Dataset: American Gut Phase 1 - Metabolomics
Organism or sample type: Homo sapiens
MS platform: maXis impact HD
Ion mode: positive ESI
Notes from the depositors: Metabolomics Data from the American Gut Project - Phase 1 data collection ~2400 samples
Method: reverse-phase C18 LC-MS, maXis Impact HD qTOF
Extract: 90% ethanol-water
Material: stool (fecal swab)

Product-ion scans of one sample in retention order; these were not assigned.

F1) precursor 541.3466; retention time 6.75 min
89.0611	14
133.0850	16
177.1090	7
188.1031	4
199.1277	4
221.1367	5
333.1891	3
439.2538	6
530.3579	13
530.8604	8
531.3564	4
538.8658	11
539.3611	7
541.3456	100

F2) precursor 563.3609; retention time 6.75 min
89.0611	7
131.0668	5
133.0867	17
144.0735	5
177.1088	6
210.1201	7
227.2372	5
232.1256	7
298.1698	4
552.3683	5
553.3698	7
560.8820	12
561.3931	8
563.3604	100

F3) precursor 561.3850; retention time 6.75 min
89.0602	86
133.0844	52
166.0911	30
188.1013	25
210.1172	24
221.1393	24
254.1428	37
259.2335	38
319.2625	24
552.3699	53
552.8768	31
553.3690	27
558.4055	32
561.3838	100

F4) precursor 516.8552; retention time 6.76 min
89.0599	61
133.0863	100
166.0901	18
177.1115	64
188.1034	30
199.1245	22
210.1110	16
221.1378	18
254.1431	18
417.2405	19
506.3602	16
508.3460	42
508.8377	24
509.3396	19

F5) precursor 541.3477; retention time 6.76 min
89.0607	11
133.0846	6
166.0885	5
177.1101	6
210.1158	5
254.1419	8
276.1592	4
301.2211	4
439.2553	7
530.3618	6
530.8619	5
538.8669	8
539.3705	5
541.3459	100

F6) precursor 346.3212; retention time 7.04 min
75.0708	23
111.1111	21
118.0828	10
122.0794	11
209.1544	21
223.1704	22
229.1103	19
259.1107	14
298.2770	17
298.3058	100
299.3134	40
302.9216	11
311.2554	13
328.3066	14

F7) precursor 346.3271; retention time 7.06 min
122.0833	8
128.0631	7
257.0916	5
298.3105	36
302.0176	3
330.3165	4
344.3050	6
346.3317	100

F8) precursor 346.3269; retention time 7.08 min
86.9882	5
88.0667	7
100.1218	8
116.1092	6
118.0908	8
123.1191	6
179.1828	5
210.0760	6
298.3114	38
299.3310	8
328.3278	6
328.9929	7
344.2639	12
346.3315	100

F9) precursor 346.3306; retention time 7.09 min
220.0842	5
284.2975	4
286.1695	3
298.3071	24
299.2892	7
328.3282	6
344.3130	3
346.3296	100

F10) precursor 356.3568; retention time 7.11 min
95.0871	9
113.0788	7
128.1051	7
132.0939	7
198.1826	6
209.1884	7
226.2614	6
321.3111	11
331.2981	11
332.3111	9
333.2991	9
338.3385	100
339.3422	24
354.3057	10

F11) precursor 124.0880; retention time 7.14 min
81.0750	5
98.0316	4
124.0865	100

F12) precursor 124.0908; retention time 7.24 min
83.0582	5
124.0879	100

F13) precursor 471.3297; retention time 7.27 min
121.0983	1
146.0974	1
156.0734	1
230.0404	1
233.2280	1
265.1631	1
288.8019	1
353.2188	1
361.7046	1
370.2892	1
401.7637	1
413.3214	3
435.3665	1
471.3281	100

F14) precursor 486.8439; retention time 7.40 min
89.0583	41
133.0869	69
177.1126	55
188.1003	43
232.1298	54
276.1551	26
333.1868	22
337.7474	29
373.2121	43
373.7220	43
476.3471	19
478.3336	100
478.8365	44
486.8448	41

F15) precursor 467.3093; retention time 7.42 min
89.0602	8
133.0851	9
144.0780	3
166.0900	3
177.1125	5
188.1037	2
210.1106	3
221.1366	3
232.1253	3
254.1441	3
351.2014	5
456.3200	3
456.8225	2
467.3080	100

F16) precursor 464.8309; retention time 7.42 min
89.0613	66
124.0808	11
133.0855	100
177.1129	13
188.1022	18
210.1158	20
232.1313	11
254.1450	11
351.1978	34
351.6986	22
352.2085	16
381.8619	14
456.3239	30
456.8235	19

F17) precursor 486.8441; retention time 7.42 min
89.0626	70
99.0807	41
127.1454	31
133.0851	100
139.8259	69
177.1137	46
188.1044	57
201.1172	29
232.1279	43
243.1504	47
373.2103	62
373.7158	36
478.3368	90
479.3363	58

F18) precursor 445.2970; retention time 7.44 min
80.0537	2
89.0611	14
112.1206	2
124.0753	3
133.0849	9
155.1775	2
165.0927	2
177.1112	2
210.1191	5
320.1852	2
329.6934	3
437.2448	2
443.3287	5
445.2965	100

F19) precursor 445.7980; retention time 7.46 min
80.0536	12
89.0574	15
148.0019	14
149.0936	15
151.0106	16
165.0889	29
169.1288	19
177.1100	21
203.1182	24
303.2563	14
399.3385	15
427.3566	33
443.3355	22
445.7987	100

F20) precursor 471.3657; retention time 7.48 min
80.0560	5
89.0595	5
146.0577	5
168.0374	8
173.0407	6
178.0227	6
188.0748	7
355.2664	5
406.3287	5
429.2730	7
458.6824	7
468.4288	5
469.3092	6
471.3643	100

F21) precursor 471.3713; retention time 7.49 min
124.0790	8
134.0905	8
137.1316	12
151.0786	7
155.0116	7
159.0944	6
160.0952	7
188.0688	8
205.0952	6
251.0510	6
272.6980	8
468.5465	12
469.3111	19
471.3669	100

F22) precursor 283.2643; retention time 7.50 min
81.0701	5
89.0589	12
115.0710	5
121.0658	10
123.0550	6
126.1409	9
133.0864	8
231.8997	10
241.8846	6
242.2489	9
242.2884	7
259.9012	6
281.2974	9
283.2617	100

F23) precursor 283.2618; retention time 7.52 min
95.0824	6
97.0648	6
172.0933	7
214.2488	8
239.0950	6
239.2153	7
253.0230	7
265.2450	7
283.2611	100

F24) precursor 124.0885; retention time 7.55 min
83.0632	2
124.0865	100

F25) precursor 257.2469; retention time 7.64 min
83.0865	6
85.1025	5
86.0976	7
89.0623	11
103.0757	5
111.0845	5
117.0905	5
139.1107	5
152.1112	6
163.1518	10
185.1018	5
187.1771	9
200.0829	5
257.2459	100

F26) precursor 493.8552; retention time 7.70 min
117.0901	35
133.0823	56
166.0920	30
229.0393	34
283.2640	54
305.2097	34
329.1961	41
373.2087	100
373.7119	35
374.2380	51
433.3415	29
463.3445	32
485.2939	35
485.3393	57

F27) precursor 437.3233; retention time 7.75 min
98.9847	32
114.1373	3
115.9665	3
116.9934	3
198.9698	4
224.7585	5
238.0548	3
261.2633	3
270.0360	3
321.2569	3
373.3425	4
383.3006	5
427.3306	4
437.3215	100

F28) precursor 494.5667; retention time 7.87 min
98.9821	5
173.0239	6
177.1127	5
205.1057	6
217.1258	6
267.1766	10
289.1297	5
297.2760	10
309.1989	6
441.3649	9
460.3731	4
473.3715	5
484.7445	5
494.5628	100

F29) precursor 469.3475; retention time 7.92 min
151.1113	5
187.0363	5
235.1030	8
259.1191	8
449.3390	5
449.3734	4
451.0237	10
465.2842	5
466.3333	11
466.5341	100
467.2598	9
467.4401	5
467.5335	47
469.3437	53

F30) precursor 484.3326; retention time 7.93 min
83.0861	13
96.0916	13
121.1027	14
125.1358	21
136.1176	15
144.0771	33
188.1039	13
232.1258	13
254.1468	14
311.2940	100
355.3188	13
377.2052	18
459.2781	13
481.3492	23

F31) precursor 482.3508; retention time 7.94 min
89.0600	38
98.9862	14
117.0967	14
161.1174	13
225.1704	12
232.1335	17
311.2951	100
379.7799	14
409.2693	12
439.3405	19
463.4054	23
479.3260	19
480.3376	12
480.5508	52

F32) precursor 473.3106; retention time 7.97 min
83.0867	9
89.0564	10
97.1025	6
133.0854	11
180.1323	9
213.0249	9
221.1406	10
237.0755	10
267.1726	9
311.2982	23
312.2939	13
443.3823	8
471.3341	13
473.3080	100

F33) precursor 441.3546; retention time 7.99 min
95.0837	3
137.0608	3
178.1129	2
195.1311	3
228.1738	3
229.0456	2
261.2115	2
263.2724	2
279.1578	3
311.2908	7
395.2943	4
438.5131	6
439.5053	6
441.3528	100

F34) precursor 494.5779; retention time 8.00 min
95.0850	69
102.0658	75
117.0822	69
118.0920	64
125.0748	75
135.8865	92
171.0143	100
179.1742	86
195.1322	69
229.1892	100
286.7024	69
435.2773	83
453.3312	86
492.5413	100

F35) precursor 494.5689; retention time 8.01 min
85.1025	5
95.0091	5
113.1318	5
119.0846	5
129.0924	5
228.1236	4
255.2324	4
281.1657	5
384.8726	4
432.7481	4
435.3631	7
459.3380	5
492.3426	5
494.5645	100

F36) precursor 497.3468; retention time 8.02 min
175.1214	4
267.1668	4
281.1527	4
298.2270	3
305.2394	4
318.3229	6
493.3235	4
494.5005	7
494.5630	100
494.8325	4
495.5179	6
495.5701	55
495.8311	4
497.3467	93

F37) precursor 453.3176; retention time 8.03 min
98.9860	28
111.1165	8
166.1259	10
187.0360	6
187.8311	5
211.0203	6
213.2171	5
228.0767	6
251.1383	6
265.1579	5
432.4008	10
438.3451	5
451.3061	6
453.3165	100

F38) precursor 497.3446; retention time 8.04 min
81.0748	1
97.1028	1
98.9844	1
147.0916	1
231.0823	2
273.2602	1
311.2886	1
439.3367	1
494.5663	17
495.1695	1
495.3326	1
495.3670	1
495.5706	12
497.3448	100

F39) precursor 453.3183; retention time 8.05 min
98.9841	11
116.9922	2
133.0822	2
265.7202	2
267.1670	6
283.1639	2
315.0784	2
353.2033	2
450.3757	2
453.3174	100

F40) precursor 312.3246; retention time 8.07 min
85.1025	1
88.0780	4
109.1035	1
195.1360	1
218.8699	1
223.1057	1
251.1989	1
303.1647	1
308.8990	1
309.7294	1
310.3161	1
312.3248	100

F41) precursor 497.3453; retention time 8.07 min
98.9828	3
161.1129	3
231.0812	2
239.1090	2
270.3169	3
317.3212	2
438.5380	2
439.3379	2
493.5836	2
494.3522	2
494.5638	49
494.6995	3
495.5707	23
497.3443	100

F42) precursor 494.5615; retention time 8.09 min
101.0660	5
117.0696	3
177.1141	4
180.0863	4
206.0640	3
230.9448	3
283.2561	6
361.2312	4
439.8595	3
457.3589	3
477.8270	4
478.3703	4
492.5870	4
494.5679	100

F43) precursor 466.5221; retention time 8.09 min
83.0851	36
126.0200	34
133.0801	100
207.0372	37
214.2625	49
217.0818	46
229.2197	42
233.1581	49
278.1791	41
359.0265	37
447.7953	34
451.4089	39
464.2844	56
464.4801	34

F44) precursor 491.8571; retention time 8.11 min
99.0778	50
125.9628	59
209.1521	61
255.1493	63
267.8097	100
276.9990	70
311.2917	96
363.1639	52
389.1906	59
389.2224	59
413.3279	50
447.2426	63
449.3288	50
489.3174	61

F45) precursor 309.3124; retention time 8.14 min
81.0722	10
85.1026	9
95.0851	20
97.1022	12
141.1649	10
151.1498	12
182.0987	8
214.7697	22
239.1403	11
270.2761	28
293.0356	11
309.3155	100

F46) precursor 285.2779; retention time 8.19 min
81.0734	13
85.1032	13
89.0623	13
93.0547	6
97.1029	8
103.0818	9
117.0917	8
121.1031	6
124.0727	8
153.1234	6
187.1134	7
187.1640	6
283.2737	6
285.2773	100

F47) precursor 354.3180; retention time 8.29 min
75.0288	10
77.0061	13
88.0772	9
95.0141	19
111.1203	9
135.0895	8
149.1044	16
270.3329	10
275.2134	9
313.2953	10
331.3023	100
332.3072	27
336.2798	9
349.3110	27

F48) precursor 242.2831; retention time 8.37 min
85.1006	10
149.1295	4
155.0620	7
160.0864	5
165.1622	4
242.2830	100

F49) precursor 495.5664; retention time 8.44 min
111.0828	5
116.9931	5
129.0981	10
239.1496	5
243.2853	6
265.1506	7
270.3160	5
286.2109	8
311.2549	8
453.3411	5
492.5466	7
493.3365	5
493.5502	14
495.5682	100

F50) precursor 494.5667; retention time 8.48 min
87.0456	2
98.9856	5
111.1202	3
119.0878	2
221.1127	1
267.1715	2
291.2077	3
375.3356	2
378.6592	1
416.7804	1
454.0256	1
454.8682	2
492.5686	4
494.5646	100

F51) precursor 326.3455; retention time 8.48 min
104.0458	10
173.1319	7
241.1072	6
283.9065	10
284.2924	100
285.2943	26
311.1613	5
324.1583	12
324.3239	7

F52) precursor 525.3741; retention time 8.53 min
88.0478	7
89.0619	10
156.0289	9
179.7934	8
197.1188	8
229.2117	8
231.0850	15
257.1891	9
351.3275	8
522.5948	100
523.2471	11
523.2908	9
523.5952	47
525.3762	62

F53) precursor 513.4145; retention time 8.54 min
89.0577	2
98.9848	3
101.0987	2
117.0932	5
198.0239	2
283.2640	1
285.7998	2
290.3611	2
299.2441	2
445.2750	2
485.5143	2
511.3676	3
511.5890	2
513.4105	100

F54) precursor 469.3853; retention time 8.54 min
137.1344	3
138.0966	4
143.1759	3
278.9127	3
407.2483	5
439.2980	3
466.1861	4
466.4787	3
466.5358	62
467.2661	4
467.3041	5
467.3363	6
467.5445	62
469.3828	100

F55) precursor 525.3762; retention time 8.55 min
127.0821	5
129.0668	7
135.0428	4
190.9029	8
220.1325	5
267.1833	4
417.3579	6
447.2430	6
522.4981	4
522.5959	100
522.7423	6
523.5455	6
523.5958	50
525.3712	47

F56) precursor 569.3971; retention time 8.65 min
109.0804	20
115.0783	20
117.0932	24
183.1702	20
250.1933	19
268.2174	16
268.8167	15
282.2788	24
284.2910	20
468.7815	15
542.0722	18
566.5826	23
567.3052	23
567.3958	100

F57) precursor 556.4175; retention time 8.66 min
109.1016	18
117.0921	18
131.0889	19
133.0903	31
177.1135	17
257.2485	18
259.2352	17
284.2768	21
290.1551	20
299.2982	25
553.7083	21
554.3793	23
554.4389	23
556.4250	100

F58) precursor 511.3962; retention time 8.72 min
89.0585	4
99.0811	4
205.1079	4
254.2439	5
256.2538	4
389.2054	4
469.2959	4
493.5259	4
508.5049	8
508.5439	37
508.5720	33
509.3750	4
509.5492	48
511.3931	100

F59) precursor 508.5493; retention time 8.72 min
86.1092	10
109.1021	8
167.1371	8
203.0282	9
203.8817	10
256.2680	18
265.2696	10
283.2611	8
284.2899	15
339.3245	17
343.1389	10
465.3848	10
506.5203	11
508.5525	100

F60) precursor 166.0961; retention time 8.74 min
84.0438	9
123.0895	9
124.0832	22
125.0696	17
125.0920	6
137.0943	5
166.0992	100

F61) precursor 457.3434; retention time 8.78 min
119.0809	7
177.0894	8
190.8956	9
205.1057	9
209.0775	11
225.1074	10
242.1064	8
245.1530	7
245.1987	7
313.0996	11
313.2151	8
316.3173	8
343.0850	7
457.3390	100

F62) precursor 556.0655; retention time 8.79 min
81.0326	13
98.9870	8
117.0901	51
124.0880	100
174.1372	8
175.1325	33
176.1378	10
186.1207	28
215.1453	12
233.1716	19
244.1685	11
371.2388	14
389.2690	15
542.2868	9

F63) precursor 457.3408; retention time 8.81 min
119.0846	5
162.9055	4
185.1312	3
189.0330	3
189.0899	5
227.1817	3
286.2446	3
289.1548	4
324.1417	5
351.0761	3
439.4051	3
455.3421	5
455.4374	3
457.3405	100

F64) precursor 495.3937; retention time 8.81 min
85.1026	3
98.8896	3
98.9850	100
116.9929	11
187.0351	4
267.1713	25
268.1700	3
268.7356	3
435.3628	19
436.3639	5
457.3393	13
492.5588	3
493.2094	3
493.5539	3

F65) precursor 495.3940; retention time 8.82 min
98.9840	100
99.1230	2
109.0044	2
109.1027	2
267.1736	22
276.2831	2
285.1900	3
435.3595	23
436.3676	3
453.3302	3
457.3412	10
489.0007	3
493.5024	2
495.3985	2

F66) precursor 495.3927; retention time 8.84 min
90.9793	2
98.9852	100
116.9967	8
195.1098	2
250.7829	2
267.1687	15
283.2607	2
289.1466	2
392.1223	2
435.3133	2
435.3592	24
436.3613	6
457.3412	15
493.2346	3

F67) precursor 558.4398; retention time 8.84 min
81.0321	14
117.0910	33
124.0863	100
125.0673	5
125.0881	15
126.0672	10
175.1335	13
176.1368	4
186.1255	18
215.1437	8
234.1711	4
244.1627	6
273.1880	4
505.3401	4

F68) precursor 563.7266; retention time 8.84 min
81.0329	16
117.0906	100
118.0936	18
126.0651	35
175.1295	28
186.1234	36
233.1771	29
244.1632	19
282.2782	28
310.3107	18
327.3324	23
515.3121	16
561.3224	40
561.3574	21

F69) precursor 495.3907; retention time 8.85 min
83.0854	2
98.9839	100
116.9945	14
252.2833	2
267.1722	23
268.1708	5
403.8237	2
435.3602	31
436.3618	10
457.2958	2
457.3420	7
458.3400	3
493.2104	2
493.5543	5

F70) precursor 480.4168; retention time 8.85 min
98.9841	100
100.9898	8
116.9953	3
170.1981	4
203.1175	4
226.2043	4
267.1638	27
268.1649	3
269.1768	4
278.1757	4
311.1328	4
435.3546	9
436.3620	25
465.3706	6

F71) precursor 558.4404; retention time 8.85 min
81.0306	8
87.0445	6
117.0896	38
118.0957	10
123.0882	9
124.0862	100
125.0890	9
157.1002	7
175.1305	19
186.1262	11
215.1473	7
233.1670	9
244.1660	15
291.2109	8

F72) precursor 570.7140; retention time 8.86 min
81.0297	54
86.1001	63
120.0914	59
123.1204	71
155.1771	50
236.9245	100
261.1883	52
323.1943	52
335.2728	52
550.7291	71
565.8486	61
567.3961	84
568.4001	95
568.5718	55

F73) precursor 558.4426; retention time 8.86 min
77.0560	5
81.0327	6
98.9843	7
99.0777	6
117.0898	16
124.0858	100
125.0900	10
126.0696	5
186.1224	14
215.1425	8
233.1763	7
256.1613	5
331.2071	7
556.5194	6

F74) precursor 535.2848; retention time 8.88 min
98.9869	16
101.0695	24
198.9080	100
199.8988	17
253.0381	20
282.2804	27
299.3030	13
309.1032	21
365.1682	45
383.1817	14
477.2865	14
499.2725	29
532.3012	13
533.3221	13

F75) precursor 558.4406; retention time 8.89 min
81.0330	11
84.0435	6
98.9854	6
108.0862	7
115.0729	6
117.0914	24
124.0865	100
125.0885	12
126.0679	12
186.1218	18
204.1568	6
215.1546	7
233.1739	12
235.1596	5

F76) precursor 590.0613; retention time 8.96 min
115.0751	10
117.0918	16
175.1318	12
219.1622	12
303.2093	17
310.3047	28
315.2151	10
519.4664	10
532.5534	9
579.2135	13
586.9823	11
587.0579	11
587.4139	21
590.0643	100

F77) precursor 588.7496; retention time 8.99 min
117.0908	58
152.0854	30
244.1645	55
255.1551	20
272.9547	31
296.3077	30
324.2690	25
448.3474	28
531.3672	23
558.0131	52
573.3714	21
585.1754	24
586.0521	100
587.0491	42

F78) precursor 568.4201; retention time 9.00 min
117.0914	100
166.1237	9
175.1325	91
204.1565	14
233.1745	44
282.2776	35
299.3083	11
309.3253	14
310.3120	31
311.3125	14
327.3298	8
483.3571	8
565.5684	57
566.5700	41

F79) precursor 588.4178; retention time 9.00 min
81.0327	45
103.0774	19
117.0911	80
186.1246	21
233.1721	30
243.9425	19
291.2125	30
331.2185	23
342.7152	19
558.0140	43
559.0331	24
585.4788	38
585.7040	21
586.0465	100

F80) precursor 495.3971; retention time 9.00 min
98.9842	100
116.9938	5
159.1114	3
196.0910	3
206.2050	3
267.1704	20
268.1715	5
382.1502	3
435.3557	27
436.3609	12
454.3549	3
457.3416	8
492.5660	3
493.5467	4

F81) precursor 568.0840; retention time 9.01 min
117.0907	100
146.1132	9
175.1327	44
204.1541	11
233.1745	40
281.3001	9
282.2828	33
283.2830	13
299.3038	10
310.3104	50
311.3134	15
327.3307	11
565.5712	92
566.5664	43

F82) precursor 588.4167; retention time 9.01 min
117.0900	63
174.0932	20
215.1381	34
233.1760	32
277.2133	20
310.3221	21
457.4128	29
525.3443	36
558.0115	78
585.7109	23
585.9297	23
585.9789	20
586.0508	100
586.7390	21

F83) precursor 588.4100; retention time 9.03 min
88.0493	17
117.0893	52
126.0645	19
129.0583	18
144.9413	27
175.1322	44
233.1730	36
267.1467	19
282.6979	19
468.8411	18
549.4798	20
558.0208	32
585.4385	21
586.0460	100

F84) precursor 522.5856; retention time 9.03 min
84.0419	71
98.9821	100
121.1049	36
161.1358	39
175.1212	38
190.9018	49
226.0462	44
243.0255	38
261.2371	40
266.2947	36
284.2674	38
435.3411	53
479.3326	48
520.5512	53

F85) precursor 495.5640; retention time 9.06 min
85.1023	4
98.9846	100
116.9937	10
119.0905	4
145.1031	4
177.1071	4
267.1714	26
283.1809	4
435.3597	27
436.3622	9
453.3355	7
457.3430	12
492.1460	4
493.5492	8

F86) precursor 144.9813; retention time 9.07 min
89.8924	8
104.0438	32
121.9651	100
122.9688	6
123.9614	4
131.9595	14
144.9821	59

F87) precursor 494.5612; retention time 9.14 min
87.0450	3
98.9839	39
99.0857	2
116.9975	4
187.0381	3
267.1737	7
286.1800	2
357.9539	2
435.3629	8
436.3660	5
453.3319	3
492.4419	2
492.5563	4
494.5648	100

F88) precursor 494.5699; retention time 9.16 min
85.1065	2
98.9843	48
100.9861	2
101.0574	2
145.0841	1
187.0380	2
267.1666	10
429.4275	1
435.3624	6
436.3674	2
453.3310	4
457.3369	2
492.5461	3
494.5649	100

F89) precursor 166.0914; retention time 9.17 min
83.0632	8
84.0471	3
124.0863	43
125.0692	3
125.0861	5
148.0840	11
149.0702	4
163.1165	4
166.0953	100

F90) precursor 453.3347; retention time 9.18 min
98.9597	5
98.9854	26
116.9927	5
187.0365	81
205.0489	8
206.0458	6
215.1678	7
267.1416	8
267.1950	5
435.3607	6
435.3854	7
436.3519	6
438.2053	5
453.3310	100

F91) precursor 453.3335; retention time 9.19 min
83.0845	2
98.9851	27
109.1007	3
116.9946	5
159.1149	3
175.0672	2
178.1136	2
187.0354	47
202.1037	3
205.0456	7
267.1677	5
354.3921	2
435.3570	5
453.3324	100
